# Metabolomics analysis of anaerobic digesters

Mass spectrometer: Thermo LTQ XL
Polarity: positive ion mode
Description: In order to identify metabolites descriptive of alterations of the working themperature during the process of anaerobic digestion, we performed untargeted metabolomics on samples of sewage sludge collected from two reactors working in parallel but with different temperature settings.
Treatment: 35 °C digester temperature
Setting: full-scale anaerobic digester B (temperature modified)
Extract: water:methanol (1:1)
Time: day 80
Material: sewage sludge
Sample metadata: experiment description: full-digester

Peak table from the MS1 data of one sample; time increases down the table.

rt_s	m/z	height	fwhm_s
41	582.492	8.9e3	7
41	473.263	7.8e3	7
42	380.337	3.1e4	5
42	363.310	2.1e4	5
42	83.060	2.0e4	8
42	654.550	9.4e3	4
42	293.105	8.4e3	4
42	179.972	7.7e3	7
43	258.242	2.7e5	4
43	228.195	5.1e4	5
43	424.327	1.4e4	4
43	253.162	7.9e3	6
43	172.152	7.9e3	14
43	335.279	7.4e3	5
44	88.075	3.3e5	6
44	237.102	2.1e4	3
44	221.174	1.9e4	4
44	279.216	1.0e4	4
44	198.923	9.3e3	5
44	459.351	8.5e3	13
44	229.141	7.7e3	5
45	207.159	1.4e5	5
45	191.127	5.2e4	4
45	438.378	4.0e4	5
45	243.170	3.0e4	4
45	208.154	2.8e4	5
45	224.185	2.6e4	5
45	482.368	2.4e4	6
45	266.196	2.4e4	5
45	271.151	1.9e4	5
45	214.180	1.7e4	5
45	287.057	1.4e4	4
45	380.264	9.5e3	6
45	345.167	9.4e3	5
45	496.348	7.5e3	5
46	88.075	3.6e5	16
46	144.982	1.0e5	6
46	231.159	8.6e4	6
46	324.238	8.0e4	5
46	159.043	7.0e4	7
46	440.321	4.9e4	5
46	249.169	4.7e4	5
46	146.980	3.7e4	6
46	142.016	3.1e4	8
46	244.227	2.5e4	4
46	452.394	2.2e4	6
46	568.477	1.6e4	4
46	510.435	1.4e4	6
46	173.117	9.6e3	4
46	200.164	7.7e3	5
46	225.148	7.5e3	7
47	382.280	9.0e4	6
47	498.362	5.2e4	7
47	424.363	4.7e4	4
47	115.075	2.9e4	6
47	656.494	2.4e4	5
47	289.201	2.4e4	6
47	172.133	1.5e4	5
47	329.193	1.4e4	11
47	193.143	1.6e5	3
47	482.404	7.3e4	3
47	526.430	5.6e4	3
47	273.167	4.7e4	3
47	540.409	2.6e4	5
48	331.209	9.4e4	4
48	287.117	8.6e4	19
48	616.462	7.8e4	5
48	512.414	5.6e4	4
48	295.211	4.9e4	4
48	324.069	4.8e4	7
48	237.169	4.6e4	5
48	570.457	4.3e4	3
48	788.574	1.3e4	4
48	66.149	1.3e4	7
49	556.404	1.1e5	4
49	585.425	9.8e4	3
49	643.467	7.7e4	3
49	527.383	7.4e4	3
49	614.446	6.6e4	5
49	364.306	6.5e4	3
49	400.290	3.4e4	4
49	672.488	3.4e4	5
49	458.331	2.8e4	4
49	114.091	2.7e4	8
49	580.416	2.4e4	5
49	328.196	2.3e4	3
49	551.393	2.2e4	3
49	347.203	1.9e4	8
49	600.430	1.7e4	3
49	485.355	1.7e4	3
49	542.389	1.7e4	5
49	289.162	1.5e4	8
49	733.515	1.4e4	6
49	242.175	1.2e4	5
49	246.206	1.2e4	19
50	258.242	2.8e5	4
50	300.289	1.4e5	3
50	288.253	8.6e4	6
50	573.406	4.1e4	5
50	387.235	1.1e4	8
50	105.042	1.0e4	9
50	194.686	9.5e3	6
51	406.202	2.1e5	4
51	268.097	2.1e4	12
51	286.119	1.4e4	8
51	267.179	1.3e4	9
52	304.299	4.3e4	4
53	242.284	3.2e5	5
53	101.071	3.6e4	12
53	165.109	2.0e4	14
53	356.351	1.2e4	9
54	123.091	7.7e4	11
54	358.368	2.6e4	7
55	118.086	2.0e4	12
55	334.295	1.7e4	6
55	399.358	1.0e4	7
55	330.336	2.3e4	8
56	74.096	9.2e4	44
56	227.175	5.4e4	7
56	328.320	1.8e4	7
56	274.274	1.4e4	12
56	271.151	8.2e3	11
57	273.262	9.1e3	8
58	389.250	8.3e3	5
59	124.086	2.2e4	16
59	122.096	1.0e4	27
59	88.063	9.2e3	7
59	372.346	8.1e3	8
59	210.170	7.4e3	9
60	79.989	2.0e5	12
60	83.060	5.6e4	18
60	302.305	2.8e4	9
60	324.238	1.0e4	27
62	230.046	8.7e3	9
62	88.063	7.7e3	5
63	207.159	1.8e4	24
63	122.096	9.9e3	15
63	716.060	7.4e3	8
65	287.115	1.7e4	4
67	88.075	1.4e5	76
67	287.116	1.7e4	12
67	287.030	8.0e3	10
67	266.124	7.5e3	15
68	415.324	1.0e4	76
69	59.060	3.5e5	11
69	79.989	1.3e5	9
71	177.043	2.7e5	15
71	232.043	2.7e4	14
71	88.063	1.8e4	6
71	500.378	1.0e4	27
71	285.031	9.8e3	18
71	710.070	9.8e3	31
71	173.078	8.3e3	37
71	718.057	7.8e3	8
72	168.122	3.7e4	35
72	217.104	3.1e4	39
72	195.125	9.2e3	10
73	101.071	1.2e4	13
74	289.040	1.8e4	15
76	144.138	8.8e3	48
77	721.055	1.7e4	51
77	496.420	1.2e4	53
77	408.368	7.6e3	39
79	60.044	1.3e5	16
80	714.063	1.6e4	24
80	397.294	7.5e3	54
82	151.096	7.4e4	36
82	79.029	8.1e3	17
83	60.044	1.3e5	4
83	459.350	9.7e3	47
83	658.052	7.3e3	13
84	59.060	2.3e5	5
84	101.070	1.4e4	6
86	715.064	2.0e5	78
86	285.046	8.8e4	68
86	287.043	4.7e4	47
86	342.044	3.3e4	18
86	458.346	3.0e4	66
87	177.043	2.9e5	13
87	713.066	2.6e5	77
87	711.069	2.2e5	82
87	709.072	1.1e5	84
87	717.061	1.1e5	78
87	338.050	1.0e5	76
87	340.047	8.0e4	71
87	283.049	5.5e4	30
87	181.037	5.2e4	27
87	88.063	1.4e4	9
87	176.099	7.7e3	26
88	179.040	2.5e5	12
88	60.044	1.3e5	5
88	336.053	5.1e4	41
88	719.058	5.0e4	83
88	230.046	1.8e4	9
88	71.037	7.5e3	26
89	193.107	1.9e4	34
89	234.040	1.3e4	25
90	59.060	2.5e5	10
90	215.088	1.5e4	22
90	200.902	7.7e3	8
